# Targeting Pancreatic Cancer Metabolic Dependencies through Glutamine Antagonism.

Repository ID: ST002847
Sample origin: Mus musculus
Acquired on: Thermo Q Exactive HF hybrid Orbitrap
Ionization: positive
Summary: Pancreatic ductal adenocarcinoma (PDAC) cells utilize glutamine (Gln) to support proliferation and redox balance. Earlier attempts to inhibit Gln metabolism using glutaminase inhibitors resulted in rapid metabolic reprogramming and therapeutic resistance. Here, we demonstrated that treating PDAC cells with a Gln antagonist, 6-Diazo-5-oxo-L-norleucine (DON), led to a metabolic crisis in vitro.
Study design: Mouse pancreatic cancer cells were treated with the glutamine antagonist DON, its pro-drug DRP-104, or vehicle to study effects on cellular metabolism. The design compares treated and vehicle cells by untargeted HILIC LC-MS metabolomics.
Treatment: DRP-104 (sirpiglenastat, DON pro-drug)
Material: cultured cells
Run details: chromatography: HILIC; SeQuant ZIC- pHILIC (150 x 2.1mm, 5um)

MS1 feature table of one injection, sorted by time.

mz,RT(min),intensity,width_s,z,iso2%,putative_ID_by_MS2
346.0459,11.54,3.3e5,19,1,11,
519.1771,11.54,2.6e5,15,1,-,
130.0233,11.59,2.8e5,8,1,-,
126.0221,11.65,7.6e6,13,1,3,
90.0555,11.69,5.2e6,12,1,-,
213.0981,11.69,3.6e6,5,-,-,
148.0039,11.69,4.5e5,13,-,-,
169.9858,11.72,4.0e5,13,-,-,
133.0608,11.76,5.4e5,11,-,-,
87.0446,11.78,2.8e5,11,-,-,
213.0981,11.80,4.8e6,56,-,-,
214.0906,11.80,2.7e6,55,-,-,
104.0710,11.80,1.3e6,13,-,-,
250.0505,11.80,5.9e5,13,-,-,
192.0242,11.80,3.2e5,10,-,-,
170.0424,11.80,3.2e5,10,-,-,
86.0606,11.80,3.2e5,13,-,-,
568.1826,11.80,3.1e5,11,1,-,
118.0864,11.80,2.6e5,12,-,-,
148.0603,11.85,8.4e7,12,1,1,
84.0450,11.85,1.6e7,14,-,-,
154.0741,11.85,6.0e6,11,-,-,
102.0554,11.85,5.3e6,12,1,-,
136.0636,11.85,1.6e6,10,-,-,
89.0554,11.85,1.2e6,11,-,-,
78.0076,11.85,2.9e5,7,-,-,
149.0576,11.88,2.6e5,12,-,-,
222.0290,11.90,5.8e5,16,-,-,
77.9855,11.90,2.9e5,10,-,-,
206.0551,11.92,5.6e6,32,-,-,
121.8707,11.92,3.7e5,10,-,-,
121.8918,11.92,3.3e5,10,-,-,
78.0080,11.92,3.2e5,8,-,-,
121.8695,11.92,3.2e5,10,-,-,
284.0319,11.92,3.0e5,32,-,-,
121.8472,11.92,2.9e5,8,-,-,
184.0263,11.94,6.7e5,4,-,-,
121.8484,11.94,3.2e5,11,-,-,
121.8932,11.94,3.0e5,6,-,-,
184.1636,11.97,5.0e5,19,-,-,
417.1415,11.97,3.2e5,31,-,-,
395.1603,12.02,4.4e6,27,1,4,
184.1181,12.02,1.7e6,18,2,-,
389.1201,12.02,1.5e6,19,1,-,C10H28N2NaO8P2+
183.9819,12.02,5.0e5,6,-,-,
184.1618,12.02,3.6e5,9,-,-,
121.8496,12.02,2.8e5,13,-,-,
184.0732,12.05,5.0e8,29,1,1,C5H15NO4P+
367.1387,12.05,4.3e7,19,1,1,C10H29N2O8P2+
86.0970,12.05,2.4e6,29,1,-,
98.9846,12.05,1.5e6,30,-,-,
104.1073,12.05,1.0e6,19,1,-,
550.2033,12.05,3.9e5,11,1,-,
184.6644,12.05,3.0e5,15,-,-,
118.0613,12.07,1.7e7,14,1,-,
427.1050,12.07,2.8e6,20,1,2,
76.0400,12.07,1.7e6,13,-,-,
301.1265,12.07,3.8e5,13,-,-,
121.8478,12.07,3.6e5,6,-,-,
578.2253,12.07,3.5e5,13,-,-,
183.5301,12.07,2.9e5,17,-,-,
78.0085,12.07,2.8e5,8,-,-,
184.1647,12.09,4.6e5,4,-,-,
183.4825,12.09,4.0e5,21,1,-,
184.6670,12.09,3.6e5,12,-,-,
329.1479,12.09,3.6e5,14,1,-,
121.8929,12.09,3.5e5,15,-,-,
78.0079,12.09,3.3e5,7,-,-,
77.9856,12.09,3.2e5,8,-,-,
183.9839,12.09,2.9e5,4,2,-,
124.9999,12.11,3.8e6,28,-,-,
185.0706,12.11,1.2e6,29,-,-,
121.8708,12.11,4.3e5,20,-,-,
262.0503,12.13,1.0e7,53,1,3,
134.0448,12.13,2.1e6,10,-,-,
184.0269,12.13,1.4e6,15,-,-,
216.0629,12.13,6.3e5,12,-,-,
77.9865,12.13,3.5e5,5,-,-,
78.0093,12.13,3.0e5,5,-,-,
77.9974,12.13,2.7e5,13,-,-,
139.0552,12.15,6.3e5,12,-,-,
183.9819,12.15,4.2e5,8,2,-,
186.0792,12.15,3.9e5,28,-,-,
121.8937,12.15,3.9e5,18,-,-,
121.8718,12.15,3.3e5,16,-,-,
183.4846,12.15,3.0e5,19,-,-,
184.1191,12.18,1.5e6,10,-,-,
183.9829,12.18,4.4e5,9,-,-,
77.9860,12.18,3.0e5,10,-,-,
88.0399,12.20,6.4e5,14,-,-,
121.8933,12.20,2.7e5,15,-,-,
106.0502,12.22,2.8e6,13,1,-,
560.0771,12.22,5.8e5,13,-,-,
263.0493,12.22,2.9e5,44,-,-,
184.0282,12.24,1.4e6,5,1,-,
121.8486,12.24,3.4e5,18,-,-,
110.0572,12.26,9.9e5,11,-,-,
184.0271,12.30,8.5e5,6,1,-,
399.1435,12.37,2.0e6,14,1,-,
184.0268,12.41,5.8e5,5,-,-,
520.1052,12.41,2.8e5,19,1,-,
205.0818,12.45,5.2e5,11,1,-,
315.0582,12.50,7.3e6,14,1,1,
245.1129,12.50,1.4e6,13,1,-,
97.0288,12.50,8.4e5,14,1,-,
325.0423,12.50,4.8e5,14,1,-,
498.1232,12.50,3.1e5,13,1,-,
212.0434,12.52,3.3e6,12,1,-,
337.0399,12.52,1.8e6,16,1,1,
192.0323,12.63,1.1e6,15,1,3,C6H10NO4S+
196.0395,12.63,9.7e5,15,1,5,
184.1194,12.63,3.5e5,5,-,-,
428.0354,12.63,2.8e5,18,1,-,
184.0289,12.65,3.8e5,7,-,-,
146.0270,12.65,3.7e5,14,-,-,
150.0341,12.65,2.7e5,14,-,-,
165.0880,12.76,1.4e6,47,-,-,
231.0975,12.82,1.0e6,13,1,-,
156.0768,12.93,7.3e5,44,-,-,
104.0710,12.95,3.1e5,119,-,-,
234.0769,13.02,6.6e6,28,1,3,
250.0508,13.02,1.7e6,22,1,3,
128.9536,13.02,2.6e5,20,-,-,
112.0508,13.17,4.2e5,176,-,-,
335.0733,13.20,5.7e6,13,1,1,
213.0981,13.20,2.9e6,18,-,-,
357.0551,13.20,2.1e6,12,1,1,
308.0906,13.28,2.1e6,129,-,-,
176.9615,13.38,2.9e5,80,-,-,
256.9275,13.49,2.6e5,21,-,-,
203.0525,13.53,6.2e5,13,1,-,
213.0980,13.55,3.5e6,20,-,-,
213.0980,13.61,3.7e6,5,-,-,
213.0980,13.72,4.1e6,5,-,-,
405.0089,13.79,2.5e6,15,1,2,Uridine 5'-diphosphate; C9H14N2O12P2 [M+H]+
213.0980,13.81,4.3e6,23,-,-,
422.0349,13.81,4.8e5,17,1,-,
584.0874,13.81,4.6e5,15,1,4,
214.0983,13.89,3.5e5,80,-,-,
417.0059,14.04,3.8e5,17,1,-,
395.0246,14.08,1.4e6,15,1,1,
114.0916,14.08,4.9e5,736,-,-,
283.0185,14.19,4.3e5,14,1,-,
127.0391,14.19,2.8e5,14,-,-,
98.9846,14.21,2.7e5,19,-,-,
427.0944,14.27,6.8e5,13,1,7,
431.1013,14.29,5.3e5,13,1,7,
277.1026,14.29,4.7e5,12,1,-,
242.6417,14.32,7.2e5,18,-,-,
142.9481,14.47,3.5e5,30,-,-,
104.0879,14.67,3.3e5,8,-,-,
104.1263,14.73,4.1e5,4,1,-,
104.0880,14.75,4.2e5,5,1,-,
104.1264,14.75,3.9e5,10,1,-,
104.1074,14.80,9.5e7,25,1,-,
105.1043,14.80,3.2e5,12,-,-,
635.1393,14.84,4.5e5,17,1,-,
307.5839,14.84,4.4e5,13,-,-,
104.0883,14.84,4.2e5,9,1,-,
613.1582,14.88,3.5e6,14,1,5,
307.0827,14.88,2.9e6,14,-,-,
105.1044,14.88,2.8e5,10,-,-,
213.0981,14.91,3.2e6,30,-,-,
234.0768,14.91,2.2e6,58,1,2,
104.1268,14.91,3.5e5,15,1,-,
277.1024,14.93,3.3e5,13,1,-,
104.1268,14.95,3.9e5,13,1,-,
278.5719,15.04,4.6e5,13,-,-,
556.1363,15.04,4.4e5,16,1,7,
263.0870,15.11,6.3e5,13,1,-,
249.0714,15.11,4.6e5,12,1,-,
375.2228,15.11,4.5e5,15,1,-,
245.0765,15.13,3.4e5,12,1,-,
188.1154,15.15,2.3e6,15,2,-,
213.0980,15.26,2.9e6,9,-,-,
176.9615,15.39,4.5e5,23,-,-,
142.9386,15.54,5.0e5,25,-,-,
213.0981,16.06,1.8e6,5,-,-,
90.0919,16.08,4.3e5,43,-,-,
213.0980,16.28,1.9e6,12,-,-,
203.1502,16.28,1.5e6,21,1,-,
235.9127,16.28,3.2e5,159,-,-,
104.0710,16.30,2.9e5,224,-,-,
213.0980,16.37,1.8e6,5,-,-,
142.9481,16.37,4.6e5,213,-,-,
213.0980,16.58,1.8e6,16,-,-,
233.9147,16.65,3.8e5,155,-,-,
213.0980,16.81,2.0e6,11,-,-,
189.1597,17.08,3.0e5,19,1,-,
86.0970,17.52,3.2e7,38,1,-,
87.1002,17.52,2.2e6,37,-,-,
116.0708,17.83,2.5e6,29,1,-,
133.0972,17.85,2.3e6,29,1,-,
115.0868,17.85,6.0e5,27,-,-,
213.0980,17.98,1.5e6,21,-,-,
246.1809,18.14,8.5e5,20,1,-,
213.0981,18.18,1.6e6,12,-,-,
161.1284,18.21,3.4e5,23,-,-,
213.0980,18.34,1.5e6,15,-,-,
164.9300,18.53,3.2e5,204,-,-,
213.0980,18.73,1.6e6,17,-,-,
250.0506,18.77,1.2e6,128,-,-,
213.0980,19.11,1.8e6,23,-,-,
130.0863,19.27,4.2e6,27,1,-,
191.0766,19.27,3.0e5,20,-,-,
147.1127,19.29,6.3e6,27,1,-,
213.0980,19.29,2.2e6,12,1,-,
84.0814,19.29,1.5e6,27,1,-,
169.0946,19.29,5.7e5,23,-,-,
155.1268,19.31,6.1e6,27,-,-,
90.0951,19.31,1.6e6,27,-,-,
177.1088,19.31,4.8e5,23,-,-,
358.1996,19.31,4.0e5,21,1,-,
366.2138,19.31,3.8e5,20,1,4,
137.1034,19.33,3.7e6,27,-,-,
213.0980,19.38,2.0e6,13,-,-,
213.0980,19.60,1.7e6,15,-,-,
213.0980,19.93,1.8e6,12,-,-,
175.1188,20.24,2.0e7,35,1,-,
167.1036,20.24,3.3e5,30,-,-,
213.0980,20.26,1.9e6,29,-,-,
184.1302,20.26,5.4e5,31,-,-,
396.2137,20.26,3.6e5,26,-,-,
138.1053,20.26,3.2e5,30,-,-,
207.1091,20.28,3.1e5,23,-,-,
185.1270,20.31,4.3e7,35,1,-,
184.1240,20.31,1.8e6,35,-,-,
213.0980,20.54,1.7e6,5,-,-,
213.0980,21.06,1.7e6,22,-,-,
213.0980,21.32,1.6e6,10,-,-,
213.0980,21.40,1.6e6,7,-,-,
213.0980,21.53,1.6e6,11,-,-,
213.0980,21.71,1.6e6,11,-,-,
213.0980,22.14,1.7e6,20,-,-,
213.0980,22.43,1.7e6,18,-,-,
213.0980,22.52,1.7e6,5,-,-,
213.0980,22.61,1.7e6,7,-,-,
213.0980,22.73,1.7e6,5,-,-,
250.0507,22.77,1.2e6,210,-,-,
213.0980,23.20,1.7e6,27,-,-,
157.1699,23.63,4.0e5,114,-,-,
213.0981,23.88,1.5e6,7,-,-,
213.0981,24.04,1.5e6,8,-,-,
166.9748,24.48,1.4e6,51,-,-,
128.9799,24.48,2.9e5,9,-,-,
234.0768,24.51,4.5e6,275,-,-,C7H17NNaO4S+
128.9266,24.51,6.4e5,7,-,-,
256.0584,24.51,3.2e5,48,-,-,
296.0507,24.51,3.0e5,46,-,-,
212.0325,24.58,3.1e6,45,-,-,
128.9278,24.58,7.7e5,11,-,-,
128.9006,24.61,3.1e5,16,-,-,
212.9356,24.64,4.1e5,28,-,-,
128.9269,24.67,1.2e6,19,-,-,
128.9794,24.67,1.2e6,10,-,-,
720.7726,24.67,4.4e5,19,1,-,
121.8924,24.67,3.4e5,8,-,-,
129.0063,24.67,3.2e5,24,-,-,
435.8539,24.67,3.2e5,17,-,-,
526.8295,24.67,3.1e5,20,-,-,
804.7558,24.67,3.0e5,19,-,-,
413.8585,24.67,3.0e5,22,-,-,
446.8453,24.71,1.3e7,22,1,2,
424.8632,24.71,5.1e6,22,-,-,
508.8453,24.71,1.9e6,22,1,-,
570.8452,24.71,1.6e6,22,1,3,
654.8267,24.71,1.1e6,20,-,-,
614.8085,24.71,1.0e6,20,1,-,
548.8633,24.71,9.0e5,22,1,-,
698.7652,24.71,8.1e5,19,-,-,
698.7913,24.71,6.4e5,22,1,7,
466.8413,24.71,4.9e5,17,-,-,
499.8267,24.71,4.9e5,17,-,-,
541.8177,24.71,4.3e5,15,1,-,
121.8895,24.71,4.1e5,10,-,-,
906.7738,24.71,3.8e5,17,-,-,
625.7858,24.71,3.5e5,19,-,-,
77.9984,24.71,3.3e5,19,-,-,
665.8182,24.71,3.2e5,14,-,-,
581.8360,24.71,3.2e5,17,-,-,
742.7544,24.71,2.9e5,20,1,-,
128.9535,24.74,2.7e8,32,1,1,
234.9174,24.74,6.5e7,29,1,1,
274.9097,24.74,6.2e7,28,1,1,
340.8814,24.74,3.4e7,25,1,1,
168.9458,24.74,2.3e7,32,1,1,
380.8737,24.74,2.1e7,23,1,1,
486.8377,24.74,7.6e6,22,1,2,
208.9382,24.74,7.1e6,29,1,1,
318.8994,24.74,6.8e6,27,1,-,
552.8092,24.74,5.4e6,21,1,3,
402.8814,24.74,5.1e6,23,1,-,
420.8658,24.74,2.5e6,22,1,2,
592.8013,24.74,2.2e6,21,1,14,
486.8630,24.74,2.1e6,22,1,-,
296.9175,24.74,2.0e6,28,-,-,
658.7725,24.74,2.0e6,19,1,3,
354.8943,24.74,1.9e6,23,1,2,
252.9278,24.74,1.6e6,28,-,-,
530.8269,24.74,1.6e6,22,1,-,
592.8272,24.74,1.4e6,22,1,6,
464.8813,24.74,1.1e6,25,-,-,
636.7905,24.74,1.0e6,19,1,5,
764.7368,24.74,8.7e5,17,1,-,
632.8454,24.74,8.6e5,22,1,-,
358.8914,24.74,8.4e5,24,-,-,
716.8275,24.74,7.4e5,19,1,-,
738.8092,24.74,5.4e5,21,1,-,
526.8813,24.74,5.2e5,23,-,-,
822.7918,24.74,4.5e5,19,1,-,
800.8097,24.74,4.2e5,19,1,-,
760.7902,24.74,4.2e5,14,-,-,
121.9120,24.74,3.7e5,10,-,-,
77.9980,24.74,3.7e5,11,-,-,
884.7918,24.74,3.6e5,17,1,-,
121.8678,24.74,3.5e5,12,-,-,
78.0209,24.74,3.5e5,12,-,-,
711.7548,24.74,3.3e5,15,-,-,
121.8906,24.74,3.3e5,24,-,-,
550.8359,24.74,3.0e5,14,-,-,
572.8047,24.74,3.0e5,14,-,-,
78.0096,24.74,2.9e5,12,-,-,
696.8185,24.74,2.7e5,17,-,-,
870.7009,24.74,2.6e5,17,-,-,
314.9020,24.77,5.9e6,23,1,-,
676.8090,24.77,9.9e5,19,1,5,
128.9274,24.77,8.1e5,14,-,-,
380.8986,24.77,6.8e5,28,1,-,
782.7725,24.77,4.4e5,17,1,-,
605.7902,24.77,4.1e5,17,-,-,
519.8361,24.77,3.2e5,20,-,-,
252.0247,24.81,4.3e5,41,-,-,
121.8927,24.81,4.1e5,11,-,-,
121.8696,24.81,3.6e5,20,-,-,
77.9998,24.81,3.2e5,8,-,-,
128.9008,24.81,3.1e5,17,-,-,
121.9154,24.81,2.9e5,11,-,-,
129.0071,24.81,2.8e5,22,-,-,
128.9805,24.84,9.7e5,10,-,-,
78.0226,24.84,2.8e5,7,-,-,
128.9275,24.92,7.1e5,4,-,-,
121.8933,24.96,2.7e5,6,-,-,
128.9803,25.12,3.2e5,5,-,-,
213.0981,25.23,9.2e5,15,-,-,
213.0981,25.43,1.2e6,12,-,-,
250.8914,25.60,2.9e5,10,-,-,
144.9276,25.62,1.8e6,17,1,5,
213.0981,25.69,1.4e6,17,-,-,
160.9013,25.76,2.0e6,47,-,-,
250.0508,25.93,5.3e6,63,1,-,
94.9301,25.93,1.7e6,28,-,-,
213.0981,25.93,1.3e6,7,-,-,
243.9805,25.93,9.0e5,28,-,-,
198.9227,25.93,4.5e5,26,-,-,
298.8130,25.93,2.6e5,30,-,-,
96.9282,25.93,2.6e5,25,-,-,
176.8752,25.95,3.2e6,29,-,-,
178.8733,25.99,6.9e5,28,-,-,
252.0481,26.02,4.2e5,43,-,-,
213.0981,26.17,1.4e6,12,-,-,
144.9275,26.40,1.5e6,33,1,5,
213.0980,26.43,1.6e6,22,-,-,
213.0980,26.84,1.7e6,18,-,-,
213.0980,27.14,1.7e6,18,-,-,
213.0980,28.06,1.9e6,56,-,-,
213.0980,28.18,1.9e6,10,-,-,
213.0980,28.32,1.9e6,10,-,-,
213.0980,28.70,1.9e6,18,-,-,
213.0980,28.88,1.9e6,11,-,-,
213.0979,29.23,2.0e6,37,-,-,
213.0979,29.64,2.1e6,26,-,-,
